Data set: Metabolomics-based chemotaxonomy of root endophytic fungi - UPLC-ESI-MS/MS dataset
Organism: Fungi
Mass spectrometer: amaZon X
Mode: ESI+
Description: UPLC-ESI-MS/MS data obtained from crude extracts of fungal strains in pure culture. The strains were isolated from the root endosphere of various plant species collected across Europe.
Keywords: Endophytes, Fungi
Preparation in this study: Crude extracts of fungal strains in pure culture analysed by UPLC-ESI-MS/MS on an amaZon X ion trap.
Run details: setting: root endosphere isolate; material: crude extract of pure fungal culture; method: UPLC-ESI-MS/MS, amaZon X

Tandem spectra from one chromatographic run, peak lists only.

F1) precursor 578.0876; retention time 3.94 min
(258.9593,37) | (292.7718,37) | (307.0492,36) | (307.9786,38) | (321.9279,45) |
(322.8967,38) | (389.8393,36) | (401.7953,33) | (402.9259,31) | (403.8976,52) |
(441.9095,90) | (465.0226,51) | (517.8665,32) | (528.0629,38) | (542.0117,34) |
(558.0576,100) | (559.1641,48) | (561.1744,63)

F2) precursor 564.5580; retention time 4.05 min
(258.9905,12) | (292.9973,100) | (293.8781,20) | (294.9948,39) | (308.8969,14) |
(321.8969,13) | (375.2722,19) | (413.4025,13) | (435.1417,20) | (436.8033,14) |
(487.0309,18) | (500.9596,12) | (516.8656,17) | (526.9952,20) | (528.7440,32) |
(534.0534,13) | (545.9535,26) | (547.0881,41)

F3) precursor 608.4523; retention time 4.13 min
(231.8749,23) | (308.9277,20) | (493.7393,28) | (543.9597,22) | (545.0771,34) |
(546.0559,22) | (547.2047,34) | (549.9921,29) | (552.0730,24) | (554.3429,21) |
(570.2128,33) | (570.9799,23) | (572.9673,30) | (588.0874,30) | (589.1740,34) |
(590.0796,27) | (591.3146,100) | (606.3362,23)

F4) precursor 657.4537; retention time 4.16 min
(485.9925,19) | (486.9363,7) | (504.0252,10) | (620.2812,5) | (621.1157,17) |
(622.1507,8) | (639.1483,100) | (639.8717,4) | (640.1877,25)

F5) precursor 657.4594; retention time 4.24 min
(288.7723,5) | (351.8055,6) | (414.9420,6) | (416.9648,6) | (485.9322,16) |
(503.9800,13) | (596.9653,6) | (607.0978,9) | (619.1199,10) | (620.1144,7) |
(621.1493,19) | (622.0816,7) | (628.4362,5) | (637.2186,22) | (637.9827,6) |
(638.1954,11) | (639.1740,100) | (640.2252,37)

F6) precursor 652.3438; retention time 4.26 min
(408.9247,82) | (409.8717,32) | (410.9397,32) | (500.9872,28) | (549.9938,21) |
(568.0111,29) | (573.2716,22) | (584.0845,30) | (588.1222,48) | (589.1031,27) |
(599.0974,22) | (604.0906,27) | (614.2020,26) | (616.0426,50) | (632.1170,50) |
(633.1870,67) | (634.1484,56) | (635.2977,100)

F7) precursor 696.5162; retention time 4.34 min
(264.8989,43) | (265.9537,39) | (308.0326,35) | (385.9601,36) | (387.0045,99) |
(454.9858,43) | (455.8038,50) | (545.0464,55) | (620.2340,33) | (633.1786,67) |
(634.1205,38) | (641.2823,53) | (659.0966,38) | (676.9796,32) | (677.2805,97) |
(678.1099,43) | (679.2470,100) | (679.9280,68)

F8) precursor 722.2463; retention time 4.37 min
(414.1612,10) | (574.2387,4) | (576.3215,33) | (577.2892,9) | (704.4180,100) |
(705.3859,40) | (705.5599,5)

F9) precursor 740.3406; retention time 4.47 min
(379.0504,21) | (430.9940,18) | (485.8663,20) | (494.0229,31) | (529.9565,21) |
(613.9282,23) | (640.1318,22) | (695.4120,21) | (695.8651,18) | (702.0929,18) |
(703.0156,27) | (703.4045,35) | (720.4625,100) | (721.2148,47) | (721.4296,35) |
(722.0291,18) | (723.1658,23) | (738.4783,29)

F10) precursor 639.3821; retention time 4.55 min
(330.8447,24) | (352.9824,42) | (361.8450,25) | (377.9879,32) | (442.9949,15) |
(460.0533,17) | (461.0176,97) | (462.0726,27) | (589.9946,54) | (593.7556,18) |
(595.0315,22) | (619.1591,62) | (620.1954,28) | (621.0171,50) | (621.2443,50) |
(622.1382,100) | (623.1509,21) | (624.2422,38)

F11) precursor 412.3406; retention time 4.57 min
(134.9276,20) | (189.9592,24) | (242.9285,73) | (281.0559,20) | (295.1469,49) |
(298.8035,40) | (322.8969,26) | (347.0216,25) | (349.1159,22) | (364.9592,51) |
(382.0539,100) | (382.8969,24) | (391.9284,36) | (392.4631,33) | (393.3656,39) |
(393.9594,29) | (397.0416,19) | (410.4799,38)

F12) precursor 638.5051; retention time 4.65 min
(480.9948,14) | (488.0905,4) | (529.9346,11) | (572.0043,8) | (572.9710,14) |
(573.9619,5) | (588.0052,5) | (589.9916,100) | (590.9919,33) | (592.0123,7) |
(602.9989,5) | (618.2377,15) | (619.2440,5) | (620.1656,7) | (621.1132,10) |
(622.1676,6)

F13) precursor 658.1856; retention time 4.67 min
(313.1780,15) | (368.9470,25) | (499.9829,21) | (504.0971,13) | (506.0799,37) |
(507.0639,22) | (547.1182,33) | (576.7119,13) | (610.1047,21) | (613.0955,46) |
(614.1300,17) | (620.1409,17) | (623.1155,22) | (638.2872,41) | (638.9972,100) |
(639.2026,50) | (640.1820,65) | (641.1365,44)

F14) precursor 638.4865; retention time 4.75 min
(326.9453,8) | (333.9845,7) | (334.2266,8) | (366.9615,8) | (481.0841,12) |
(484.0420,19) | (486.0743,16) | (501.0500,11) | (522.0886,7) | (576.2432,8) |
(587.9863,8) | (590.0336,23) | (591.0826,9) | (594.1044,7) | (618.1957,100) |
(619.2191,57) | (620.1661,29) | (621.1630,25)

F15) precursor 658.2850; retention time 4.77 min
(269.9651,9) | (459.9244,16) | (486.0088,14) | (487.9859,37) | (489.0357,18) |
(505.0329,8) | (505.8257,8) | (506.0616,12) | (507.1220,7) | (515.1246,8) |
(620.1461,8) | (623.1158,27) | (623.3052,10) | (638.1351,19) | (639.1671,18) |
(639.4001,8) | (640.1815,25) | (641.1498,100)

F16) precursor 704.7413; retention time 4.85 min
(396.0718,20) | (396.9870,19) | (523.9912,16) | (542.9752,13) | (558.2976,100) |
(559.3605,40) | (560.2794,26) | (574.0162,23) | (574.7751,14) | (586.9771,15) |
(606.2877,16) | (657.2032,16) | (658.1168,14) | (669.0259,22) | (673.1180,23) |
(684.2615,28) | (685.1312,23) | (686.2613,32)

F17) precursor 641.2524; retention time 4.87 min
(328.8715,12) | (363.9209,5) | (460.0835,15) | (486.0170,21) | (487.0115,9) |
(488.0036,17) | (488.9919,7) | (504.0994,5) | (581.2385,4) | (621.1600,7) |
(622.0931,12) | (623.1365,100) | (624.1281,26)

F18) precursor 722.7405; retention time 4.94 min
(378.1953,86) | (379.2104,16) | (380.1582,39) | (396.1316,18) | (398.1225,21) |
(408.9256,14) | (414.1180,38) | (415.2003,12) | (416.2337,10) | (574.1967,9) |
(576.2964,100) | (577.3367,44) | (578.3163,46) | (668.5122,11) | (702.2996,9) |
(703.2415,8) | (704.3846,90) | (705.4204,31)

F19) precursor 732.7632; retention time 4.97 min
(358.8816,26) | (386.8657,17) | (416.7417,28) | (419.8646,26) | (472.9646,17) |
(545.2125,26) | (557.0718,21) | (574.3095,16) | (584.0398,21) | (600.9777,17) |
(630.0845,19) | (656.0118,22) | (683.0219,16) | (683.5002,29) | (685.1188,19) |
(697.2341,24) | (712.4317,29) | (714.3719,100)

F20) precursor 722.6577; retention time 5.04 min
(378.2058,14) | (411.8774,14) | (414.1462,88) | (515.1473,11) | (574.1816,11) |
(576.2798,100) | (577.1740,16) | (577.3879,38) | (578.3364,21) | (626.5155,11) |
(685.2585,15) | (702.2414,24) | (703.1946,21) | (703.5179,12) | (704.3550,81) |
(705.4362,41) | (706.4546,12) | (720.3615,14)

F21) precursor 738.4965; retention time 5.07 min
(347.4029,25) | (383.1155,20) | (430.1880,29) | (457.3343,21) | (472.0423,42) |
(473.9594,21) | (590.3005,21) | (606.1930,20) | (606.9625,21) | (607.3251,43) |
(645.8035,20) | (692.3624,24) | (700.1136,24) | (706.3484,28) | (718.4029,26) |
(719.2266,69) | (720.2892,100) | (721.4077,23)

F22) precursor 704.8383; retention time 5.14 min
(362.0747,9) | (364.1273,100) | (365.1614,44) | (366.1260,6) | (378.1782,29) |
(379.1347,54) | (380.1827,56) | (381.1399,13) | (396.1351,26) | (397.1672,11) |
(398.1766,27) | (558.2954,86) | (559.2955,19) | (560.3165,48) | (684.3309,6) |
(686.2097,8) | (688.2811,6) | (702.4855,7)

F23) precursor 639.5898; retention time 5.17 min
(350.9621,32) | (393.9459,27) | (460.9611,19) | (476.0534,22) | (477.1216,52) |
(478.0810,21) | (485.9780,65) | (488.0238,19) | (501.9896,53) | (503.0338,100) |
(504.0339,45) | (518.0490,17) | (589.0854,15) | (609.3657,15) | (612.0617,14) |
(619.2025,18) | (621.1459,47) | (622.2403,26)

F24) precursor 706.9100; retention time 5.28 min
(380.2330,9) | (398.1674,32) | (399.1643,6) | (560.3085,100) | (561.3242,32) |
(562.3013,9) | (704.4777,6)

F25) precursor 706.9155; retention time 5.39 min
(380.1458,5) | (398.1930,33) | (399.1801,9) | (560.3301,100) | (561.2996,38) |
(562.3620,6)

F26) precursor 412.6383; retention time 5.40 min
(126.0517,15) | (147.0996,13) | (152.1019,12) | (172.9801,18) | (206.1179,23) |
(208.9605,11) | (220.0858,11) | (227.9904,15) | (248.9987,14) | (339.9896,18) |
(368.1106,16) | (379.0602,11) | (384.0721,11) | (394.1053,45) | (395.1066,19) |
(396.2093,13) | (397.0799,100) | (410.1454,42)

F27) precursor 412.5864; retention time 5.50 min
(136.0530,21) | (143.1667,19) | (147.0091,30) | (159.0387,33) | (166.9587,17) |
(177.0530,24) | (208.9226,43) | (210.9933,27) | (223.9908,23) | (351.8659,18) |
(358.0065,30) | (392.0396,54) | (394.1224,100) | (394.8727,17) | (395.1054,88) |
(396.1300,23) | (397.1355,30) | (410.1573,68)

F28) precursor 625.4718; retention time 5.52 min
(363.9344,11) | (460.0309,9) | (461.1227,4) | (462.0300,7) | (487.9964,100) |
(488.9892,28)

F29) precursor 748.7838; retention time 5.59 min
(380.1318,8) | (398.1634,43) | (399.2002,8) | (412.1148,14) | (426.1599,23) |
(427.1388,12) | (542.2656,7) | (560.3073,100) | (561.3119,26) | (562.3002,6) |
(588.3245,89) | (589.3260,26) | (590.3375,6) | (602.3491,35) | (603.3430,6) |
(688.4473,76) | (689.4015,20) | (690.3539,6)

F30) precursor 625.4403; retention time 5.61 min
(200.9654,10) | (364.0001,13) | (460.0024,17) | (460.9990,4) | (462.0402,28) |
(463.0203,10) | (486.0540,5) | (487.9905,100) | (489.0012,32) | (606.2542,5) |
(607.1062,5) | (608.2073,8)

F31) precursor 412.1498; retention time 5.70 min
(126.1098,24) | (173.0824,17) | (193.0808,18) | (206.1109,16) | (207.0456,25) |
(210.9943,18) | (267.0593,36) | (283.0663,37) | (368.0826,18) | (383.1608,32) |
(392.8950,19) | (393.0781,28) | (394.0930,28) | (395.0712,34) | (396.0902,32) |
(397.1148,100) | (398.0838,34) | (410.1003,92)

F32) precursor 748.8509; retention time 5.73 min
(380.1816,33) | (398.2180,86) | (426.2420,40) | (451.0210,28) | (510.9490,28) |
(560.3984,90) | (561.2816,79) | (588.1769,33) | (588.4141,63) | (602.3217,92) |
(603.3197,30) | (604.3141,35) | (688.3336,60) | (689.2388,34) | (690.3968,32) |
(729.2309,38) | (731.2623,42) | (732.4265,100)

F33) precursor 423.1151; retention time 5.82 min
(229.0633,12) | (250.9353,12) | (264.9763,14) | (266.9401,11) | (280.9911,10) |
(301.0583,14) | (307.0144,12) | (311.0424,11) | (316.9660,11) | (349.0942,13) |
(375.0987,12) | (388.0885,10) | (394.1383,12) | (401.4919,11) | (403.0854,60) |
(404.0370,17) | (405.0992,100) | (406.1402,33)

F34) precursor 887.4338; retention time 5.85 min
(412.1161,42) | (647.7404,52) | (660.3346,58) | (809.2821,47) | (824.3600,52) |
(827.3101,59) | (828.0436,53) | (847.1808,56) | (849.0590,44) | (849.3790,77) |
(850.3051,51) | (851.3270,97) | (858.8967,47) | (867.4055,100) | (867.9616,86) |
(868.1240,41) | (868.3388,94) | (869.3655,68)

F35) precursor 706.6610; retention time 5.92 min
(380.0988,7) | (398.1266,29) | (399.1951,10) | (560.2874,100) | (561.3619,34) |
(562.3189,12) | (672.3679,7) | (673.3054,4) | (686.1477,4) | (687.2339,4) |
(688.1924,4) | (689.3315,5)

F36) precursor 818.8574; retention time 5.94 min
(398.2079,4) | (560.3729,34) | (561.2947,19) | (618.3472,5) | (704.4648,100) |
(705.4157,41) | (706.4400,25) | (707.3839,6) | (799.2753,5)

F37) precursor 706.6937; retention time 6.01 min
(380.1282,7) | (398.2177,19) | (399.1276,6) | (560.3289,100) | (561.2415,24) |
(561.4230,9) | (562.2670,6) | (628.2087,4) | (656.0401,5) | (669.2836,4) |
(671.1701,4) | (686.2438,14) | (686.8565,5) | (688.3109,5) | (688.9988,4) |
(689.2977,6)

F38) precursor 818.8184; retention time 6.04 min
(398.1635,7) | (560.3433,32) | (561.3434,10) | (702.3916,5) | (704.4464,100) |
(705.4280,33) | (706.4292,22) | (707.4515,10) | (799.1702,5)

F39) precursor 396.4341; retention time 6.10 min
(130.9292,19) | (144.9963,30) | (150.0826,33) | (166.1276,20) | (173.0354,39) |
(173.9905,13) | (194.9021,14) | (206.0694,14) | (213.0843,21) | (223.0533,20) |
(251.0027,20) | (269.1255,13) | (318.8969,13) | (338.3033,13) | (366.1100,16) |
(380.0956,39) | (381.1412,100) | (394.2153,27)

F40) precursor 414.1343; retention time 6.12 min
(121.0530,28) | (159.9898,25) | (163.0219,42) | (196.9594,24) | (237.1779,27) |
(246.9592,42) | (252.9905,22) | (267.0214,30) | (285.0378,41) | (291.2411,37) |
(319.1463,22) | (351.9897,28) | (354.9895,38) | (394.0448,45) | (395.0648,100) |
(396.0576,23) | (397.0242,77) | (412.1679,81)

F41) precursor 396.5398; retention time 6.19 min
(121.0492,35) | (145.0215,76) | (150.1158,31) | (157.9595,31) | (162.0842,32) |
(173.0190,50) | (185.1155,58) | (186.9193,48) | (188.9714,47) | (211.0545,38) |
(251.0203,82) | (305.8469,53) | (327.0579,79) | (376.9342,54) | (379.0854,100) |
(380.1781,72) | (381.1724,34) | (382.0978,61)

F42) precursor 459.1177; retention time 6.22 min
(266.9865,12) | (283.0148,13) | (285.0430,13) | (286.9466,17) | (295.0897,12) |
(313.0151,19) | (329.1186,16) | (381.0262,16) | (403.0939,23) | (405.0374,14) |
(421.1124,62) | (423.0975,51) | (424.1093,20) | (439.0908,100) | (439.9295,19) |
(440.1447,23) | (441.1349,79) | (442.1826,16)

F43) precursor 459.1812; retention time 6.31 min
(257.0493,30) | (271.0458,23) | (281.0303,32) | (283.0557,74) | (285.0309,37) |
(298.9738,43) | (301.0830,38) | (325.0887,29) | (399.0708,27) | (403.1022,29) |
(405.0507,35) | (411.0433,31) | (421.0967,32) | (423.0390,47) | (439.0914,89) |
(440.0837,42) | (441.0906,100) | (441.9704,34)

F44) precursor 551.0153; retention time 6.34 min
(302.8983,4) | (320.9911,4) | (389.9284,4) | (395.3658,6) | (431.0634,14) |
(471.1156,5) | (488.9622,6) | (492.2092,4) | (502.8970,4) | (513.1427,14) |
(530.0844,5) | (530.9608,5) | (531.2087,10) | (532.2664,7) | (533.2588,100) |
(534.2691,43)

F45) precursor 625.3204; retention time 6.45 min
(264.9909,28) | (300.8887,30) | (324.9113,50) | (350.9644,62) | (462.0030,98) |
(462.9962,19) | (486.9176,32) | (488.0317,100) | (488.9691,27) | (511.0956,24) |
(513.1541,33) | (564.1932,26) | (587.2765,24) | (589.0689,20) | (592.1793,27) |
(606.2711,35) | (607.2504,32) | (608.2665,31)

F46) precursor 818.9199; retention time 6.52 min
(558.3260,6) | (672.5117,11) | (704.4597,100) | (705.4139,50) | (706.4125,14) |
(774.5650,6) | (788.4999,4)

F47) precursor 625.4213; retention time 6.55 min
(200.8905,9) | (265.9771,5) | (324.7680,8) | (333.1171,7) | (337.9846,5) |
(350.9045,27) | (351.8223,7) | (461.9882,28) | (479.0009,7) | (488.0104,100) |
(489.0271,23) | (509.0570,8) | (525.1021,6) | (563.1657,7) | (577.9594,5) |
(581.1985,6) | (589.2332,8) | (605.2910,18)

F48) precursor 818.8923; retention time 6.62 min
(380.2474,5) | (398.1643,16) | (558.2639,6) | (560.3033,5) | (672.4673,10) |
(673.5730,4) | (704.3926,100) | (705.4110,32) | (706.3472,11) | (706.5180,5) |
(774.6327,5) | (799.3040,5) | (801.4761,4)

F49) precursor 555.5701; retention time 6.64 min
(336.0845,37) | (354.1157,39) | (441.1031,41) | (464.5224,44) | (466.0655,43) |
(471.3029,46) | (473.1756,38) | (493.2387,40) | (494.2429,47) | (496.0955,50) |
(510.0634,53) | (511.1442,57) | (523.2092,49) | (535.1719,100) | (535.9585,45) |
(536.9971,41) | (538.0465,39) | (538.5887,44)

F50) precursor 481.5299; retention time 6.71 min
(445.1060,16) | (446.1113,6) | (463.1436,100) | (464.1044,34) | (465.1128,6)

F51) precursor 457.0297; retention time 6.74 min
(249.0128,16) | (266.9835,22) | (280.9619,16) | (291.0320,14) | (299.0826,16) |
(309.0298,18) | (323.0165,17) | (341.0093,32) | (365.0420,15) | (393.0051,14) |
(403.1251,18) | (407.0500,16) | (419.0813,37) | (421.1435,43) | (422.1041,18) |
(437.0596,63) | (438.1549,25) | (439.0864,100)

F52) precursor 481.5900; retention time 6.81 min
(240.9510,8) | (288.8050,7) | (327.0217,8) | (330.0531,8) | (333.0221,9) |
(352.9579,18) | (391.0920,13) | (423.0562,8) | (425.9567,7) | (435.7846,13) |
(445.0987,13) | (445.9772,7) | (450.9288,8) | (461.1190,14) | (463.0564,100) |
(463.9513,17) | (465.0106,8) | (473.1913,7)

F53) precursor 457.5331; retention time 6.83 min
(192.9732,8) | (227.1468,8) | (283.0424,8) | (285.1086,10) | (311.1055,8) |
(314.9787,9) | (327.1048,8) | (340.9971,10) | (411.1522,8) | (419.1540,29) |
(420.0873,11) | (421.0853,42) | (422.1535,11) | (423.1161,41) | (437.1207,100) |
(438.1692,66) | (439.1280,38) | (440.1336,10)

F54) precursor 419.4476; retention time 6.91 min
(153.9662,26) | (177.8237,39) | (212.9279,16) | (222.8150,100) | (234.9909,15) |
(264.9285,20) | (266.0368,98) | (282.8347,16) | (288.9537,17) | (309.0842,20) |
(317.0837,18) | (372.9232,37) | (373.8846,27) | (389.9603,19) | (391.0268,39) |
(391.9434,16) | (401.0047,54) | (402.1458,20)

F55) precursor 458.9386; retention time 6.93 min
(201.0218,13) | (267.0938,12) | (272.2359,13) | (273.0647,16) | (282.9679,16) |
(284.9408,22) | (299.0319,17) | (310.9986,14) | (319.0018,14) | (325.0332,15) |
(340.9990,12) | (421.0837,55) | (422.0841,15) | (423.0759,20) | (424.1063,13) |
(439.0932,100) | (439.1943,14) | (441.1020,24)

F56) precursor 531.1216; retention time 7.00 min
(184.0532,28) | (289.8345,20) | (290.8340,15) | (319.0880,17) | (346.1780,15) |
(361.2410,22) | (363.0170,15) | (373.8343,16) | (390.9280,20) | (403.0187,20) |
(415.1348,28) | (470.1875,21) | (495.1280,21) | (499.1652,72) | (511.2289,100) |
(512.1464,30) | (513.2292,56) | (514.0438,40)

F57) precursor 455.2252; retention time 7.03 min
(238.9886,17) | (243.0484,12) | (294.9614,12) | (351.1154,11) | (367.0142,18) |
(379.0681,26) | (396.1006,11) | (417.1283,22) | (418.0513,11) | (419.1107,41) |
(420.8572,13) | (423.0012,14) | (432.9020,15) | (435.0480,81) | (436.0059,44) |
(436.1747,15) | (437.1351,100) | (438.0028,29)

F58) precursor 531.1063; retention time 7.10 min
(191.0531,35) | (294.9948,25) | (310.8658,29) | (313.0430,33) | (340.1529,30) |
(415.8776,26) | (431.0434,30) | (449.9592,36) | (465.3977,31) | (470.0756,30) |
(477.0530,35) | (477.3397,35) | (483.4281,26) | (495.2200,27) | (511.1938,100) |
(512.1227,45) | (513.1477,35) | (514.2985,42)

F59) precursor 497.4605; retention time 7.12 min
(192.8344,40) | (241.1780,38) | (339.8967,53) | (367.0844,44) | (382.9361,50) |
(410.9336,100) | (411.9846,64) | (412.9057,53) | (424.9905,63) | (427.3657,64) |
(434.0218,35) | (439.0702,54) | (461.0697,67) | (476.4629,33) | (477.0959,53) |
(477.8116,44) | (479.1480,68) | (480.1369,89)

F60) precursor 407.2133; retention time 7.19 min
(139.0185,19) | (175.1666,7) | (209.0333,7) | (226.9968,22) | (227.1335,6) |
(228.0841,6) | (265.1237,12) | (277.0695,6) | (293.0977,10) | (294.0783,7) |
(295.0514,19) | (307.0668,12) | (319.0828,13) | (371.0714,23) | (372.2135,5) |
(387.1101,17) | (389.1322,100) | (390.0663,13)
